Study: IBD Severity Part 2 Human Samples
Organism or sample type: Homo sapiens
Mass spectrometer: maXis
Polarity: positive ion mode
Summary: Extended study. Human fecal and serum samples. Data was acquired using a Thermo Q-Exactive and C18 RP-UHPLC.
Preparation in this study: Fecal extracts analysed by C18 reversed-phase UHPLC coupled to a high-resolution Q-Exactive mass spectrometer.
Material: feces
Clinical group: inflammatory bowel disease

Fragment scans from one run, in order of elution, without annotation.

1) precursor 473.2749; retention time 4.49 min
strong (>30%): 89.0579 102.0656 133.0835 144.0741 177.1091
medium (5-30%): 73.0265 80.0521 111.0698 124.0779 134.0855 137.0602 146.0898 155.0963 166.0860 175.0858 178.1120 188.1001 210.1109 221.1341 254.1387 393.2009 437.2259

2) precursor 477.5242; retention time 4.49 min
strong (>30%): 89.0581 102.0656 133.0834 144.0741 166.0865 177.1077 188.0995
medium (5-30%): 73.0263 80.0524 87.0427 124.0780 131.0652 137.0601 146.0915 168.1031 174.0666 196.0808 221.1344 345.2072 437.2306 475.7451

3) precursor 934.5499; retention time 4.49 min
strong (>30%): 89.0568 133.0859 157.0867 166.0874 199.1198 202.0789 221.1382 254.1443 454.1577 527.3046 609.3079 741.2725 759.2712 841.7120 932.0317 932.5449 933.0272

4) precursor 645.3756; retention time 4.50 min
strong (>30%): 89.0559 133.0807 144.0711 166.0836 177.1047 188.0952 643.3294 643.6639
medium (5-30%): 87.0408 102.0630 124.0759 146.0877 155.0935 175.0872 199.1169 210.1083 221.1292 232.1211 254.1322 265.1532 276.1458 393.1944

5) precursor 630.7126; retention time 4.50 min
strong (>30%): 89.0556 133.0807 144.0712 166.0835 177.1049
medium (5-30%): 80.0509 87.0409 102.0630 117.0846 124.0754 146.0868 155.0925 168.1010 175.0876 188.0960 210.1074 221.1288 232.1208 254.1326 437.2179 628.6587 628.9887

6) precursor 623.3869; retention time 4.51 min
strong (>30%): 89.0560 133.0807 177.1051
medium (5-30%): 80.0513 87.0407 102.0630 117.0866 124.0753 134.0841 144.0712 146.0877 155.0934 166.0832 168.1013 175.0903 199.1169 221.1286 265.1543 539.9857
weak (<5%): 111.0685 188.0960 309.1775

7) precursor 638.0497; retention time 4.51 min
strong (>30%): 89.0559 133.0803 177.1049
medium (5-30%): 80.0510 87.0404 102.0635 117.0855 124.0755 131.0649 144.0711 146.0881 155.0923 166.0829 168.1004 175.0888 188.0955 199.1177 210.1078 221.1291 232.1192 254.1342
weak (<5%): 265.1541

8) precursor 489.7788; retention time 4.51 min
strong (>30%): 89.0559 133.0804 144.0703 166.0835 177.1048 488.2437
medium (5-30%): 73.0252 80.0513 87.0402 102.0636 124.0759 137.0576 146.0874 155.0932 168.1017 188.0940 210.1088 221.1310 232.1226 393.1923 437.2171 481.2475

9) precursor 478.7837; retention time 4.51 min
strong (>30%): 89.0562 102.0630 124.0752 133.0804 177.1049
medium (5-30%): 73.0250 80.0505 87.0407 144.0709 146.0879 155.0929 166.0838 168.1005 188.0942 221.1297 327.1927 345.2040
weak (<5%): 134.0844 137.0583 178.1072 310.1646 477.2345

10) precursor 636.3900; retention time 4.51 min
strong (>30%): 89.0559 133.0805 177.1050
medium (5-30%): 80.0517 87.0406 102.0633 117.0866 124.0754 131.0652 144.0705 146.0875 155.0927 166.0832 168.0997 175.0889 188.0959 199.1179 210.1082 221.1290 232.1201 254.1329 265.1528

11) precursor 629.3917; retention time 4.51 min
strong (>30%): 89.0560 133.0804 144.0709 166.0835 177.1047
medium (5-30%): 87.0402 102.0629 124.0751 134.0838 146.0884 155.0923 168.1027 178.1085 188.0951 199.1167 210.1064 221.1308 232.1210 254.1341 265.1542 329.1397 393.1880

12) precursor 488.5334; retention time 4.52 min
strong (>30%): 89.0559 102.0627 124.0755 133.0808 144.0713 166.0836 177.1047
medium (5-30%): 73.0252 80.0514 87.0414 131.0634 134.0840 137.0569 143.0597 146.0870 155.0928 178.1081 188.0981 210.1060 221.1294 437.2215 481.2443

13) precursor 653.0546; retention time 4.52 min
strong (>30%): 89.0559 133.0802 144.0714 166.0838 177.1048 188.0952
medium (5-30%): 87.0402 102.0636 117.0855 124.0761 131.0645 146.0879 155.0921 175.0883 199.1174 210.1072 221.1289 232.1205 254.1323 265.1526 276.1430 309.1795

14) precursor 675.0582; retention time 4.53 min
strong (>30%): 89.0558 133.0801 144.0707 166.0835 177.1055 188.0954 210.1078 232.1200 672.6780 673.0156 673.3494
medium (5-30%): 117.0853 221.1110 235.7840 254.1320 265.1343 265.1515 276.1451 279.8099 658.3408

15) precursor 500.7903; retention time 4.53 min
strong (>30%): 89.0560 133.0802 144.0709 166.0833 177.1047 499.2494
medium (5-30%): 73.0259 80.0510 87.0418 102.0637 124.0763 131.0646 137.0564 146.0874 188.0956 210.1072 221.1291 232.1193 254.1318 349.1672 437.2160 481.2440

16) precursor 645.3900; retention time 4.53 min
strong (>30%): 89.0563 124.0761 133.0804 144.0706 166.0832 177.1054 221.1290
medium (5-30%): 73.0256 80.0509 87.0383 102.0635 117.0844 146.0878 155.0925 188.0956 199.1176 210.1094 232.1198 243.1392 254.1319 265.1524 276.1406

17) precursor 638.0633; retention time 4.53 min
strong (>30%): 89.0557 124.0755 133.0800 177.1053
medium (5-30%): 80.0510 102.0635 111.0683 131.0650 146.0887 155.0931 166.0822 168.0982 175.0881 178.1086 188.0963 199.1166 221.1295
weak (<5%): 87.0403 117.0877 144.0717 265.1515 353.2004

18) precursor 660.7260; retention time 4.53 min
strong (>30%): 89.0559 133.0803 144.0708 166.0832 177.1045 188.0957
medium (5-30%): 87.0400 102.0637 124.0758 131.0648 146.0889 155.0926 175.0872 199.1163 210.1069 221.1290 232.1213 254.1309 265.1516 658.0004 658.3387 658.6761

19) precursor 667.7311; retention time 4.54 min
strong (>30%): 89.0562 133.0800 144.0710 166.0828 177.1051 188.0950
medium (5-30%): 87.0405 102.0629 117.0866 124.0750 134.0831 146.0880 155.0930 175.0867 199.1166 210.1076 221.1280 232.1203 235.7847 254.1309 265.1514 276.1445

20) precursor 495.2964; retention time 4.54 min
strong (>30%): 89.0559 124.0750 133.0803 177.1052
medium (5-30%): 73.0250 80.0504 87.0408 102.0634 137.0574 144.0714 146.0872 155.0922 166.0827 168.0990 188.0938 210.1067 221.1296 232.1188 349.1716 437.2152 451.2240 481.2417

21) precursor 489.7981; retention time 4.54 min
strong (>30%): 89.0561 102.0634 124.0758 133.0803 177.1055
medium (5-30%): 73.0257 80.0509 87.0394 111.0682 131.0643 134.0828 144.0704 146.0872 155.0932 168.0999 188.0955 221.1301
weak (<5%): 115.0708 117.0863 178.1086 210.1072 481.2340

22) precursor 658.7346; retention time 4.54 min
strong (>30%): 89.0559 133.0806 144.0710 166.0833 177.1049 188.0952
medium (5-30%): 80.0523 87.0404 102.0641 124.0755 131.0657 146.0870 155.0921 168.1004 178.1083 193.1048 199.1169 210.1073 221.1291 232.1211 309.1756 481.2424

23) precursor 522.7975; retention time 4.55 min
strong (>30%): 133.0833 521.2712
medium (5-30%): 89.0573 124.0777 144.0732 146.0894 166.0864 175.0826 177.1080 188.0989 210.1106 221.1330 232.1243 254.1364 265.1579 519.7656 520.0178
weak (<5%): 520.2679

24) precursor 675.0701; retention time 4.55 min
strong (>30%): 89.0576 133.0826 166.0866 177.1084
medium (5-30%): 80.0522 87.0414 102.0643 117.0872 124.0781 144.0736 146.0915 155.0957 188.0993 199.1211 210.1119 221.1337 232.1246 254.1377 265.1573 672.6907 673.0256 673.3612

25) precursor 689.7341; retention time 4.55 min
strong (>30%): 89.0573 133.0827 144.0733 166.0862 177.1091 188.0983 210.1121 232.1240 687.3683 687.7003 688.0405
medium (5-30%): 102.0650 124.0782 134.0856 146.0891 155.0949 199.1221 221.1331 235.7866 254.1377 265.1553 276.1522

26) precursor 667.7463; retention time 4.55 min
strong (>30%): 89.0577 133.0828 177.1083
medium (5-30%): 87.0420 102.0646 124.0776 131.0678 134.0856 144.0739 146.0905 155.0954 166.0860 168.1036 175.0914 188.0990 199.1212 210.1120 221.1336 232.1232 243.1454 265.1582 309.1848

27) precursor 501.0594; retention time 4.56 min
strong (>30%): 89.0580 102.0650 124.0780 133.0830 177.1088
medium (5-30%): 73.0270 80.0530 87.0413 90.0601 117.0878 131.0655 134.0863 144.0725 146.0910 155.0948 166.0865 168.1020 175.0921 199.1226 221.1363 453.2514
weak (<5%): 265.1601

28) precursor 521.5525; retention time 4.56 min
strong (>30%): 89.0577 133.0830 144.0738 166.0868 177.1082
medium (5-30%): 80.0525 87.0423 102.0654 124.0776 134.0865 137.0620 146.0907 155.0953 168.1018 188.0993 190.1177 210.1110 221.1334 232.1249 254.1360 437.2288 481.2491

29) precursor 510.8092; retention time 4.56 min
strong (>30%): 89.0577 102.0653 124.0781 133.0829 177.1084
medium (5-30%): 73.0266 80.0525 87.0428 131.0657 134.0870 144.0737 146.0902 155.0956 166.0870 168.1032 188.0991 210.1126 221.1335 437.2294
weak (<5%): 111.0712 175.0928 190.1159

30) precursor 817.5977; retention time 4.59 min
strong (>30%): 355.2613 373.2715
medium (5-30%): 356.2642 374.2754 391.2825
weak (<5%): 337.2499 357.2688 371.2549 375.2760 389.2667 407.2770

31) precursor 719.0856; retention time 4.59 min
strong (>30%): 89.0590 133.0852 144.0762 166.0884 177.1116 188.1017
medium (5-30%): 87.0438 102.0674 117.0889 124.0794 146.0933 155.0974 168.1057 199.1232 210.1151 221.1370 232.1276 254.1421 276.1540 716.7272 717.0665 717.4023

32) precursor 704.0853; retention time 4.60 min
strong (>30%): 89.0593 133.0847 166.0884 177.1107 188.1036
medium (5-30%): 102.0670 124.0794 144.0759 146.0924 155.0992 168.1046 175.0949 199.1225 210.1114 221.1375 232.1279 243.1522 254.1411 265.1620 276.1544 309.1869 644.0025

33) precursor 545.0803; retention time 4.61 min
strong (>30%): 89.0596 102.0672 124.0804 133.0856 177.1119
medium (5-30%): 73.0281 80.0543 87.0441 144.0764 146.0936 155.0991 166.0901 175.0939 188.1038 199.1263 210.1162 221.1380 543.5441
weak (<5%): 111.0726 131.0701 168.1072 543.2954

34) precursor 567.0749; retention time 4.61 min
strong (>30%): 133.0860 166.0897 177.1125 188.1032 565.3091 565.5605
medium (5-30%): 89.0594 102.0682 124.0810 144.0767 191.7675 210.1156 221.1381 232.1294 235.7923 254.1428 265.1438 560.0508 564.0574 564.3066

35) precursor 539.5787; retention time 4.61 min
strong (>30%): 89.0595 102.0675 124.0802 133.0857 144.0767 177.1118
medium (5-30%): 73.0283 80.0541 87.0438 131.0688 134.0879 146.0945 155.0981 166.0892 168.1068 188.1033 210.1151 221.1378 232.1259 349.1841 437.2358 481.2606

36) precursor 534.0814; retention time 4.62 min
strong (>30%): 89.0593 102.0676 124.0801 133.0858 177.1119
medium (5-30%): 73.0280 80.0543 87.0441 134.0885 144.0760 146.0932 155.0982 166.0887 221.1383 447.2437 465.2531 466.2534 481.2496 483.2629
weak (<5%): 113.0610 168.1073 199.1253

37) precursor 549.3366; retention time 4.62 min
strong (>30%): 89.0595 124.0800 133.0856 144.0767 177.1118
medium (5-30%): 73.0284 80.0547 87.0442 102.0676 111.0730 134.0878 146.0939 155.0988 166.0894 168.1064 188.1035 210.1157 221.1380 232.1299 254.1423 437.2354 481.2625

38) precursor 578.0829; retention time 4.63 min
strong (>30%): 89.0604 133.0862 144.0779 166.0907 177.1133 188.1044 576.3181 576.5690
medium (5-30%): 87.0444 102.0677 124.0803 146.0943 191.7683 210.1185 221.1397 232.1310 235.7948 254.1435 525.2881 569.3185 575.0640

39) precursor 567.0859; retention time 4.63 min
strong (>30%): 89.0600 124.0808 133.0864 177.1127
medium (5-30%): 73.0284 80.0549 87.0445 102.0679 131.0699 144.0781 146.0951 155.0992 166.0908 168.1078 188.1044 199.1265 210.1168 221.1394 232.1304 254.1440 565.3127 565.5645

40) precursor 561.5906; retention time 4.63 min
strong (>30%): 89.0599 124.0810 133.0864 144.0772 177.1128
medium (5-30%): 73.0288 80.0550 87.0445 102.0682 131.0702 146.0942 155.1001 166.0909 168.1071 175.0919 188.1036 199.1255 210.1168 221.1400 232.1310 254.1432 481.2649

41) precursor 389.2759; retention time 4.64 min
strong (>30%): 107.0860 121.1022 131.0853 135.0809 145.1022 157.1015 159.1175 171.1169 199.1493 227.1447 259.1702 335.2375 353.2494 371.2581
medium (5-30%): 105.0696 169.1009 177.1276 185.1335 211.1491 223.1504 229.1607 354.2542

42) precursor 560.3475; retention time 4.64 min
strong (>30%): 89.0598 102.0677 124.0811 133.0862 166.0905 177.1122
medium (5-30%): 73.0291 80.0544 87.0441 144.0773 146.0933 155.0997 168.1067 188.1035 190.1196 199.1222 210.1172 221.1399 254.1444 393.2091 437.2386 481.2685

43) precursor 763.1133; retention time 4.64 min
strong (>30%): 89.0599 133.0865 144.0761 166.0916 177.1118 188.1040 210.1170 221.1394
medium (5-30%): 117.0910 124.0811 155.0990 168.1063 175.0952 199.1251 232.1292 254.1417 265.1447 265.1654 357.2809 760.7542 761.1082 761.4417

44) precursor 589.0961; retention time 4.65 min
strong (>30%): 89.0602 133.0870 144.0782 166.0909 177.1136 188.1049 464.2220 465.2290 511.2087 587.3268
medium (5-30%): 87.0446 102.0684 124.0819 146.0946 210.1183 221.1400 232.1318 254.1444 466.2351 493.1983 529.2190 587.5785

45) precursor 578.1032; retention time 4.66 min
strong (>30%): 89.0603 124.0816 133.0870 177.1133
medium (5-30%): 73.0290 80.0548 87.0448 102.0684 131.0713 134.0906 144.0778 146.0952 155.1004 166.0912 168.1084 175.0958 188.1044 190.1225 199.1271 210.1178 221.1406 576.5709

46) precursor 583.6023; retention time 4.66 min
strong (>30%): 89.0607 124.0813 133.0871 144.0782 177.1134
medium (5-30%): 73.0287 80.0549 87.0446 102.0684 146.0951 155.1000 166.0912 168.1082 175.0953 188.1051 199.1261 210.1181 221.1400 232.1310 254.1458 265.1661 437.2403

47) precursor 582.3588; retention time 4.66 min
strong (>30%): 89.0604 124.0812 133.0871 144.0783 166.0914 177.1134
medium (5-30%): 73.0290 80.0555 102.0683 131.0707 134.0911 146.0953 155.1007 168.1091 188.1048 190.1213 199.1262 210.1181 221.1404 232.1308 254.1430 437.2380

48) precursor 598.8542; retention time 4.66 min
strong (>30%): 89.0604 133.0871 144.0779 166.0916 177.1137 188.1047
medium (5-30%): 87.0445 102.0684 124.0815 134.0898 146.0949 155.0995 168.1082 199.1263 210.1180 221.1389 232.1319 254.1446 481.2654 511.2130 529.2203 569.3168

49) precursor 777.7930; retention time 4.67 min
strong (>30%): 89.0598 133.0879 166.0907 177.1137 188.1039 210.1173 232.1306
medium (5-30%): 87.0458 102.0691 124.0795 144.0784 146.0960 155.1004 175.0954 199.1268 221.1409 243.1541 254.1449 265.1686 276.1581 357.2801 776.1214

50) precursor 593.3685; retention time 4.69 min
strong (>30%): 89.0559 102.0627 124.0754 133.0801 166.0829 177.1050 511.1834 529.1914
medium (5-30%): 80.0515 87.0402 144.0704 146.0879 155.0923 188.0950 210.1079 221.1295 343.1511 493.1699 494.1761 512.1861 530.1955 591.2913

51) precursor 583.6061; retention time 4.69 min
strong (>30%): 89.0558 102.0631 133.0801 144.0706 177.1049
medium (5-30%): 73.0248 80.0508 87.0399 124.0753 146.0861 155.0934 164.9135 166.0838 168.0984 188.0955 190.1117 199.1147 210.1078 221.1294 254.1297 581.2957 581.6362

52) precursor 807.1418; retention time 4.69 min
strong (>30%): 89.0557 133.0800 166.0820 177.1036 188.0937 210.1093 221.1304 232.1184
medium (5-30%): 102.0634 117.0881 124.0758 134.0848 144.0703 146.0848 155.0913 190.1138 199.1182 265.1497 276.1422 287.1602 298.1550 414.2836

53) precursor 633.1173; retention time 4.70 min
strong (>30%): 89.0556 133.0793 144.0696 166.0818 177.1033 188.0938 210.1060 232.1189 254.1308 631.3177 631.5684
medium (5-30%): 102.0629 124.0739 146.0871 155.0913 221.1266 235.7812 265.1451 276.1431 298.1544 393.1907 613.3086

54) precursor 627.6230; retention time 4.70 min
strong (>30%): 89.0554 133.0793 144.0699 166.0822 177.1030 188.0941
medium (5-30%): 87.0400 102.0629 117.0853 124.0744 146.0867 155.0911 168.0992 175.0856 199.1146 210.1065 221.1268 232.1179 254.1296 265.1487 276.1422 613.3138

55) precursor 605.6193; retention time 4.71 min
strong (>30%): 89.0551 124.0747 133.0792 177.1031
medium (5-30%): 73.0249 80.0506 87.0398 102.0626 144.0694 146.0871 155.0910 166.0813 168.0987 175.0856 188.0941 199.1159 210.1078 221.1271 232.1175 291.1561 303.1542 568.1945

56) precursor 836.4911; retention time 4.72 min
strong (>30%): 89.0561 133.0794 144.0693 177.1039 188.0953 210.1073 221.1270
medium (5-30%): 102.0635 117.0837 146.0889 166.0802 175.0904 190.1125 199.1168 212.1219 232.1185 254.1295 265.1526 276.1455 298.1518 834.4458 834.7830

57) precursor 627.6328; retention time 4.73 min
strong (>30%): 89.0614 124.0831 133.0886 166.0932 177.1156
medium (5-30%): 80.0561 87.0459 102.0696 117.0930 131.0734 134.0920 144.0801 146.0973 155.1027 168.1108 175.0989 188.1068 199.1295 210.1208 221.1433 232.1343 254.1478

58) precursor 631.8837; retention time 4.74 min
strong (>30%): 89.0615 102.0697 124.0831 133.0889 177.1157
medium (5-30%): 73.0305 80.0562 87.0463 117.0935 131.0730 134.0920 144.0800 146.0968 155.1020 166.0935 168.1109 175.1003 190.1238 199.1298 221.1431 232.1347 265.1709

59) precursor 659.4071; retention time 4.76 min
strong (>30%): 89.0628 124.0852 133.0906 166.0962 177.1187
medium (5-30%): 80.0571 87.0473 102.0710 131.0748 134.0940 144.0822 146.0989 155.1051 168.1130 175.1018 188.1099 199.1327 210.1246 221.1464 232.1379 254.1520 265.1747

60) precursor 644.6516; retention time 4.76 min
strong (>30%): 89.0628 124.0851 133.0906 177.1189
medium (5-30%): 73.0307 80.0569 87.0478 102.0713 134.0934 144.0818 146.0990 155.1044 166.0963 168.1134 175.1023 188.1093 190.1271 199.1322 210.1240 221.1462 232.1376 265.1752

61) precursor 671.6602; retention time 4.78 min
strong (>30%): 89.0618 124.0833 133.0889 166.0941 177.1164
medium (5-30%): 80.0565 87.0458 102.0696 117.0939 144.0801 146.0973 155.1025 168.1108 175.0984 188.1074 190.1242 199.1292 210.1218 221.1439 232.1355 254.1489 265.1681

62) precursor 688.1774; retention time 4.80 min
strong (>30%): 89.0617 124.0837 133.0890 177.1165
medium (5-30%): 73.0298 80.0562 87.0462 102.0700 117.0936 131.0732 134.0926 144.0801 146.0970 155.1028 166.0936 168.1113 175.1002 188.1073 199.1297 221.1436 232.1358 265.1724

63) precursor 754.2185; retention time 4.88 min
strong (>30%): 89.0628 124.0850 133.0906 177.1186 221.1466
medium (5-30%): 80.0575 87.0472 102.0715 117.0956 131.0752 144.0818 146.0988 155.1044 166.0954 168.1130 175.1021 188.1107 190.1274 199.1331 243.1602 265.1759 309.2014
